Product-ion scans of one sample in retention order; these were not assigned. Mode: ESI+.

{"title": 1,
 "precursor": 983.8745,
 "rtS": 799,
 "x": [983.8710, 665.5936, 401.3489, 384.3272, 683.6046, 965.8746, 965.8421, 947.8317, 683.5797, 667.6042, 947.8710, 386.3525, 966.9035, 701.5797],
 "relInt": [100, 87, 25, 22, 10, 9, 9, 4, 3, 3, 3, 2, 2, 2]}

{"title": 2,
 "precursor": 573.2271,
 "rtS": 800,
 "x": [556.4158, 573.2313],
 "relInt": [100, 61]}

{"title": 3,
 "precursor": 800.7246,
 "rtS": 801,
 "x": [665.5940, 701.6169, 384.3286, 800.7264, 401.3531, 683.6136, 100.1134, 683.5779, 355.3032],
 "relInt": [100, 68, 32, 31, 23, 17, 5, 4, 2]}

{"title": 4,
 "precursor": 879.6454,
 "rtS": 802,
 "x": [195.0358, 667.6150, 685.6161, 116.9676, 685.6482, 386.3384, 665.5952, 579.5259, 403.3665, 723.6101, 134.9792, 605.5539, 401.3663, 723.5826, 605.5652],
 "relInt": [100, 31, 18, 7, 5, 5, 4, 4, 4, 3, 3, 3, 3, 3, 3]}

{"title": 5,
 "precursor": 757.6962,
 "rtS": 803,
 "x": [281.0529, 640.5869, 415.0385, 698.6726, 658.5848, 341.0222, 355.0720, 221.0826, 503.1418, 429.0832, 384.3215, 414.3701, 698.6279, 147.0647, 195.0055, 503.0994, 686.6332, 666.6221],
 "relInt": [100, 73, 68, 63, 54, 52, 43, 39, 28, 25, 24, 21, 19, 17, 16, 16, 14, 11]}

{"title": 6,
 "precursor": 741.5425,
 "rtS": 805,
 "x": [646.6293, 682.6521, 664.6438, 382.3873, 494.4920, 381.3853, 512.5002, 645.6272, 681.6494, 552.5079, 365.3589, 364.3572, 100.1118, 723.6997, 663.6303, 650.6734, 696.6564, 551.5081],
 "relInt": [100, 83, 38, 19, 18, 15, 13, 12, 7, 6, 4, 4, 3, 3, 2, 2, 2, 2]}

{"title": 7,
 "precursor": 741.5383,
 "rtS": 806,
 "x": [646.6281, 682.6532, 664.6407, 494.4927, 381.3818, 382.3867, 512.5041, 645.6240, 552.5046, 681.6489, 364.3592, 365.3635, 100.1124, 663.6423],
 "relInt": [100, 79, 25, 16, 13, 12, 11, 11, 5, 4, 4, 4, 4, 3]}

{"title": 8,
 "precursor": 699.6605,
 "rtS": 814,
 "x": [663.5830, 681.5841, 399.3369, 681.6068, 401.3633, 557.2373, 382.3163, 663.6089, 699.6682, 665.6019, 384.3240, 355.2947, 105.0684, 384.3376, 401.3463, 682.5970, 663.5541, 571.5068],
 "relInt": [100, 67, 49, 48, 37, 34, 30, 29, 27, 26, 24, 12, 10, 10, 6, 5, 5, 5]}

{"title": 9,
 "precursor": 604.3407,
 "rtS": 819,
 "x": [263.1630, 177.1261, 207.1029, 121.0638, 219.1349, 163.0742, 87.0429, 475.2123, 214.2460, 475.2315],
 "relInt": [100, 69, 58, 22, 11, 9, 8, 7, 6, 4]}

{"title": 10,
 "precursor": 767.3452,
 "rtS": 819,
 "x": [767.3410, 578.5194, 395.1680, 395.1848, 707.5895, 723.6039, 195.0282, 723.6304, 102.1271, 133.0907],
 "relInt": [100, 15, 10, 9, 7, 6, 4, 3, 1, 1]}

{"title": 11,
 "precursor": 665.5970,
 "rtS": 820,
 "x": [647.6422, 383.3968, 381.3838, 384.3248, 364.3544, 100.1122, 366.3707, 665.5912, 401.3518],
 "relInt": [100, 23, 21, 6, 6, 5, 5, 5, 4]}

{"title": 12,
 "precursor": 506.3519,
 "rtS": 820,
 "x": [60.0839, 74.0973, 353.1274, 236.9339, 57.0723, 151.0943, 133.0850],
 "relInt": [100, 60, 52, 21, 11, 9, 8]}

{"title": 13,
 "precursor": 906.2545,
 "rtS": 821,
 "x": [906.2664, 429.0811, 355.0706, 221.0825, 341.0179, 724.5968, 281.0486, 207.0344, 195.0321, 724.5671, 723.5942, 400.9931, 267.0041, 238.1028, 889.4149, 724.6140, 723.6226, 623.2258],
 "relInt": [100, 64, 53, 36, 27, 19, 14, 10, 8, 8, 8, 6, 5, 4, 4, 4, 4, 4]}

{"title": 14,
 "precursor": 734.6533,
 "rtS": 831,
 "x": [681.5990, 717.6142, 667.6035, 663.5748, 703.6229, 401.3508, 699.6092, 417.3525, 384.3273, 399.3432, 395.1790, 402.3566, 400.3073, 685.6158, 653.5974, 385.3362, 717.3431, 386.3396],
 "relInt": [100, 68, 52, 44, 29, 24, 23, 20, 19, 17, 11, 11, 11, 11, 10, 10, 9, 9]}

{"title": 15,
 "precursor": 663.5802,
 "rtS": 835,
 "x": [663.5804, 645.6285, 381.3826, 607.4006, 495.2614, 551.3300, 364.3592, 439.2072, 100.1115, 395.1915, 469.2570, 646.5184],
 "relInt": [100, 79, 41, 15, 13, 12, 11, 9, 5, 4, 3, 2]}

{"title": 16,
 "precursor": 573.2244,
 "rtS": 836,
 "x": [573.2201, 515.2056, 383.1158, 177.1136, 45.0363, 515.2233, 89.0578],
 "relInt": [100, 8, 7, 5, 3, 3, 2]}

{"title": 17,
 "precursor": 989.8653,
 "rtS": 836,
 "x": [739.6047, 705.5807, 723.6292, 739.5413, 739.5715],
 "relInt": [100, 65, 49, 39, 33]}

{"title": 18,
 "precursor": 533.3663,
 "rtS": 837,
 "x": [533.3711, 517.2451, 161.0806],
 "relInt": [100, 5, 1]}

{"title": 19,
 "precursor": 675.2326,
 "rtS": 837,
 "x": [675.2355, 640.5856, 658.5914, 359.3188, 358.3116, 595.3902, 375.3360, 384.3373, 401.3601, 376.3386, 658.6226, 395.1824, 384.3203, 358.3289, 590.2593, 105.0712, 226.9530, 402.3583],
 "relInt": [100, 52, 20, 12, 10, 6, 6, 5, 4, 4, 4, 3, 3, 3, 3, 2, 2, 2]}

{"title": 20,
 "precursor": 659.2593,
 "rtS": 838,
 "x": [659.2565, 641.5876, 642.6010, 529.1889, 360.3138, 105.0674, 386.3446, 591.2350, 545.1943, 359.3091, 106.0770, 123.1005],
 "relInt": [100, 16, 13, 11, 8, 7, 5, 4, 3, 2, 2, 1]}

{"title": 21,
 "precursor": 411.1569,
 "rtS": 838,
 "x": [411.1584, 217.0149, 353.1294, 290.2545, 80.9465],
 "relInt": [100, 36, 33, 17, 2]}

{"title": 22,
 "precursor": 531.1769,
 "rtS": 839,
 "x": [531.1767, 395.1780, 463.2987, 90.9786, 89.0557],
 "relInt": [100, 45, 2, 1, 1]}

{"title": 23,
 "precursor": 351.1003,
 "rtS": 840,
 "x": [351.0978, 180.8944],
 "relInt": [100, 10]}

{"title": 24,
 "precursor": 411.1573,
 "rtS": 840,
 "x": [411.1535, 353.1420, 89.0579, 217.0173, 80.9485],
 "relInt": [100, 25, 9, 7, 4]}

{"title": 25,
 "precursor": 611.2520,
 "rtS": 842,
 "x": [611.2436, 356.0699, 355.0688, 221.0838, 267.0001, 281.0487, 282.0516, 267.9992, 401.9870, 73.0476, 400.9861, 147.0659, 222.0866, 490.0516, 326.9646, 357.0744, 416.0460, 371.1058],
 "relInt": [100, 70, 40, 19, 16, 14, 12, 12, 9, 8, 7, 7, 6, 4, 4, 4, 3, 3]}

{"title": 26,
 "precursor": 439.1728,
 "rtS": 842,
 "x": [439.1710, 80.0519, 276.2274, 354.1225],
 "relInt": [100, 24, 15, 7]}

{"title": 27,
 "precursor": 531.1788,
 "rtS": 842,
 "x": [531.1713, 395.1629, 395.2036, 395.1747],
 "relInt": [100, 15, 10, 5]}

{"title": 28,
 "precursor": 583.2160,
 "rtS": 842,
 "x": [583.2118, 195.0339, 515.2166, 515.1984],
 "relInt": [100, 10, 6, 3]}

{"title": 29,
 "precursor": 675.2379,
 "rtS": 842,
 "x": [675.2448, 640.5814, 376.3389, 358.3143, 658.5969, 385.3276, 640.6071, 639.5639, 359.3104, 359.3231, 607.2090, 402.3480, 105.0730, 401.3698],
 "relInt": [100, 89, 28, 25, 19, 14, 10, 10, 9, 8, 7, 6, 4, 3]}

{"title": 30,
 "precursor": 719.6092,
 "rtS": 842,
 "x": [666.6002, 702.6215, 719.6028, 385.3282, 684.6086, 402.3567, 401.3537, 384.3251, 356.2990, 355.2977, 665.6029],
 "relInt": [100, 49, 34, 26, 22, 21, 15, 14, 2, 2, 2]}

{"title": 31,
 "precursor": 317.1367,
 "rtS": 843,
 "x": [91.0561, 58.0699, 80.9493, 82.0725],
 "relInt": [100, 80, 35, 24]}

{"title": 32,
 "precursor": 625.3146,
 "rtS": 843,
 "x": [589.5547, 557.2531],
 "relInt": [100, 38]}

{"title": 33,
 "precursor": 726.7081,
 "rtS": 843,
 "x": [645.6288, 681.6536, 381.3774, 663.6378, 649.6504, 685.4136, 647.5640, 364.3651, 557.2646, 415.3780, 663.5936, 649.6126, 681.6901],
 "relInt": [100, 81, 34, 31, 18, 13, 8, 8, 8, 7, 6, 6, 4]}

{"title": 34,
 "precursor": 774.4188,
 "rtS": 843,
 "x": [726.6070, 701.6240, 665.5943, 774.4272, 683.6071, 665.6163, 701.6085, 667.5983, 74.0974, 384.3378, 401.3531, 693.6176, 757.4084, 667.6385, 665.5562, 726.5761, 193.0867, 133.0643],
 "relInt": [100, 95, 86, 76, 74, 73, 66, 64, 59, 49, 30, 26, 20, 19, 19, 13, 10, 6]}

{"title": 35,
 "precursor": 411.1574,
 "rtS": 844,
 "x": [411.1525, 217.0120, 353.1378, 394.3269, 80.0520, 381.1693, 97.0697],
 "relInt": [100, 11, 5, 4, 3, 1, 1]}

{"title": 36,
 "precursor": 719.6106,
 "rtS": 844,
 "x": [666.5975, 719.6017, 702.6142, 684.6077, 385.3286, 402.3565, 401.3530, 384.3239, 356.3032, 665.6027],
 "relInt": [100, 50, 45, 22, 22, 18, 16, 13, 3, 2]}

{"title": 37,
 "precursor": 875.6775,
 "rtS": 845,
 "x": [681.6529, 645.6321, 875.6805, 723.5941, 195.0350, 663.6434, 739.5704, 739.5934, 705.6363, 381.3801, 364.3605, 739.5410, 682.6442, 664.6495, 298.9799, 116.9688, 830.0982, 646.6373],
 "relInt": [100, 100, 32, 31, 29, 21, 18, 12, 11, 10, 9, 5, 4, 3, 3, 3, 3, 2]}

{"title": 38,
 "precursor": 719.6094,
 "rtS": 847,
 "x": [666.6003, 702.6219, 719.6056, 385.3286, 684.6072, 402.3558, 384.3258, 401.3485, 356.3018, 665.5978],
 "relInt": [100, 57, 43, 26, 24, 21, 18, 17, 2, 2]}

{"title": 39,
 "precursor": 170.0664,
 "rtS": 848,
 "x": [68.9839, 86.9939, 110.0100, 66.0215, 84.9599, 96.9883, 129.0191],
 "relInt": [100, 35, 17, 11, 6, 3, 2]}

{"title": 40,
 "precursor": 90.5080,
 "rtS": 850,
 "x": [57.9361, 83.9375, 56.9660, 41.0296, 49.9893, 40.0224, 84.9453, 81.9388, 43.0208, 54.9870, 73.9294, 41.0398],
 "relInt": [100, 18, 7, 6, 5, 5, 4, 4, 3, 3, 2, 2]}

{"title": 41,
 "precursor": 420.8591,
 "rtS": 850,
 "x": [214.9162, 140.9177, 257.8305, 240.8435, 84.9594, 261.0415, 160.9919, 170.9257, 158.9055, 206.8851, 271.8819, 229.8884, 172.9221, 196.8539],
 "relInt": [100, 31, 19, 16, 14, 13, 13, 11, 10, 9, 7, 6, 5, 3]}

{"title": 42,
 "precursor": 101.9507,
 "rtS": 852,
 "x": [55.9585, 71.9526, 43.0204, 101.9471, 41.0423, 43.0568, 58.0676, 42.0370, 44.0523, 60.0443, 74.0919, 57.9378, 61.9289, 65.9669],
 "relInt": [100, 53, 46, 38, 35, 32, 31, 22, 21, 15, 10, 9, 7, 5]}

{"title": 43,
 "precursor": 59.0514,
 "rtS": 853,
 "x": [43.0220, 59.0507, 42.0149, 41.0419, 53.0031, 44.0294],
 "relInt": [100, 14, 13, 11, 3, 3]}

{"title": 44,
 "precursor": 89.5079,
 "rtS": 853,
 "x": [81.9382, 55.9363, 72.9378, 82.9369, 71.9296, 43.0233, 68.9945],
 "relInt": [100, 32, 10, 6, 5, 3, 3]}

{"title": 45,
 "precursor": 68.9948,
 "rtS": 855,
 "x": [55.9353, 42.0344],
 "relInt": [100, 3]}

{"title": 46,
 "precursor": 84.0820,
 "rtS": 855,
 "x": [42.0379, 57.9379, 41.0423, 43.0584, 55.9363, 41.0317, 68.0496, 41.9117, 56.9674, 81.9395, 40.0229],
 "relInt": [100, 43, 27, 22, 6, 6, 4, 3, 3, 2, 2]}

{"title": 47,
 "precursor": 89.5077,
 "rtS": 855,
 "x": [81.9377, 55.9366, 72.9375, 71.9312, 79.9436, 68.9940, 82.9403, 43.0194],
 "relInt": [100, 39, 20, 8, 8, 3, 3, 2]}

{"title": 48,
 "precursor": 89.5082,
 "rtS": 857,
 "x": [81.9377, 55.9361, 72.9374, 82.9391, 82.9952, 80.9400, 71.9299, 40.0252, 43.0221],
 "relInt": [100, 33, 11, 4, 3, 3, 3, 3, 3]}

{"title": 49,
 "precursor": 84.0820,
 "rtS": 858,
 "x": [42.0376, 41.0427, 57.9373, 43.0577, 53.0037, 68.0537],
 "relInt": [100, 31, 16, 14, 2, 2]}

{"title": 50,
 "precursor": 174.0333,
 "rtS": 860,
 "x": [90.9049, 72.9390, 98.9642, 84.9595, 70.9427, 100.9385, 114.9480, 68.9505, 129.9959, 92.9035, 86.9440, 143.8624, 127.8860, 70.9623, 144.0785, 112.9645, 59.9302],
 "relInt": [100, 84, 57, 50, 43, 38, 34, 26, 22, 18, 18, 15, 14, 11, 8, 7, 5]}

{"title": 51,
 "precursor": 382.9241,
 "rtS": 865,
 "x": [281.8438, 201.8878, 236.8476, 84.9615, 156.8888, 204.8355, 192.8523, 299.8544, 295.8996, 173.8924, 127.8872, 204.9013, 220.8688, 302.8072, 280.8736, 192.8657, 337.2042, 295.8830],
 "relInt": [100, 90, 83, 21, 20, 19, 17, 17, 16, 16, 16, 15, 13, 12, 12, 11, 10, 9]}

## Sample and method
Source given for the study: unidentified soil organisms
Acquired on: TripleTOF 5600
Study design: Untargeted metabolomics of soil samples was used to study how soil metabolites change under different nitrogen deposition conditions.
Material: soil
Method: positive mode, TripleTOF 5600
Study: Nitrogen deposition soil samples
